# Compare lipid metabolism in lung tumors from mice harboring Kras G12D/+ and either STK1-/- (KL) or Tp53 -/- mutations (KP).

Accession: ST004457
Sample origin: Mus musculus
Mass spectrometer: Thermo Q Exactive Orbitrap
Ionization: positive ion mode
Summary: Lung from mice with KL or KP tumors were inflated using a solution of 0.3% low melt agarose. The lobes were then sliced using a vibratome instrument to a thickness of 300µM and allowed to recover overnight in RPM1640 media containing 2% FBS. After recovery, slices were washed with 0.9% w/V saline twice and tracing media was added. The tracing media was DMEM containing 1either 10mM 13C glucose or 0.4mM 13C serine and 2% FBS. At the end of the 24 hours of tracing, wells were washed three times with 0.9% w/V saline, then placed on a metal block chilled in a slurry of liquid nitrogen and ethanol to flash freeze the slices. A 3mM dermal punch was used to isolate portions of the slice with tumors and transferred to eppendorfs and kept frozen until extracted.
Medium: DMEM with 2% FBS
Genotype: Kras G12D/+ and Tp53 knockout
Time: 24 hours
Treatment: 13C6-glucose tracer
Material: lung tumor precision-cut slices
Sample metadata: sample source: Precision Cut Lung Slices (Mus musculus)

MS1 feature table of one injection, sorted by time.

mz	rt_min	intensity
756.611	12.34	7.1e5
1594.176	12.35	2.6e6
744.602	12.35	2.6e6
856.582	12.35	1.1e6
1584.216	12.35	1.0e6
1563.205	12.35	9.7e5
611.539	12.35	8.3e5
1564.154	12.35	6.3e5
791.561	12.36	4.6e6
732.589	12.36	3.5e6
1550.190	12.36	3.0e6
840.621	12.36	2.0e6
813.547	12.36	1.2e6
847.643	12.36	1.2e6
850.653	12.36	8.2e5
1647.447	12.36	6.9e5
745.621	12.37	5.1e6
798.600	12.37	2.1e6
804.592	12.37	2.0e6
1568.161	12.37	1.7e6
1516.073	12.37	1.3e6
844.634	12.37	1.2e6
633.519	12.37	1.1e6
1542.086	12.37	1.1e6
807.604	12.37	9.9e5
1552.128	12.37	9.8e5
843.629	12.37	7.2e5
691.546	12.37	7.0e5
800.558	12.38	1.9e6
651.534	12.38	1.6e6
1584.099	12.38	1.4e6
802.626	12.38	1.1e6
851.656	12.38	1.1e6
801.610	12.38	1.0e6
1605.202	12.38	1.0e6
1587.108	12.38	8.4e5
1312.854	12.38	7.6e5
1562.145	12.38	6.7e5
708.544	12.38	6.0e5
1590.224	12.38	5.2e5
814.534	12.38	1.5e6
849.650	12.38	1.4e6
806.601	12.38	1.2e6
704.559	12.38	1.1e6
531.462	12.38	6.7e5
802.586	12.38	6.5e5
817.545	12.38	5.8e5
1547.176	12.39	4.0e6
1570.176	12.39	3.2e6
1544.162	12.39	2.6e6
1644.193	12.39	1.5e6
1581.201	12.39	1.4e6
1539.146	12.39	1.1e6
534.524	12.39	8.2e5
1528.125	12.39	7.8e5
1534.119	12.39	7.2e5
552.534	12.39	7.1e5
730.538	12.39	5.9e5
1563.107	12.40	2.1e6
1518.086	12.40	2.0e6
1606.160	12.40	1.9e6
1551.193	12.40	1.8e6
1562.189	12.40	6.8e5
1608.229	12.40	5.2e5
823.644	12.41	3.6e6
832.582	12.41	3.1e6
827.656	12.41	2.7e6
815.664	12.41	1.3e6
1339.873	12.41	7.9e5
1606.213	12.41	7.8e5
1354.893	12.41	5.7e5
824.646	12.42	4.0e6
1546.175	12.42	3.3e6
821.638	12.42	3.0e6
818.626	12.42	2.8e6
1560.097	12.42	2.8e6
1494.087	12.42	2.6e6
804.659	12.42	1.7e6
1492.072	12.42	1.7e6
1602.145	12.42	1.6e6
629.540	12.42	9.1e5
1506.129	12.42	6.7e5
713.550	12.42	5.0e5
780.591	12.43	5.1e6
822.640	12.43	3.2e6
805.663	12.43	1.8e6
777.583	12.43	1.5e6
1537.191	12.43	1.3e6
1311.851	12.43	9.1e5
1498.105	12.43	6.0e5
627.534	12.44	5.5e6
783.606	12.44	1.8e6
778.587	12.44	1.6e6
860.615	12.44	1.5e6
785.610	12.44	1.2e6
807.671	12.44	8.6e5
627.510	12.44	8.2e5
803.656	12.45	4.0e6
779.591	12.45	1.9e6
1493.076	12.45	1.6e6
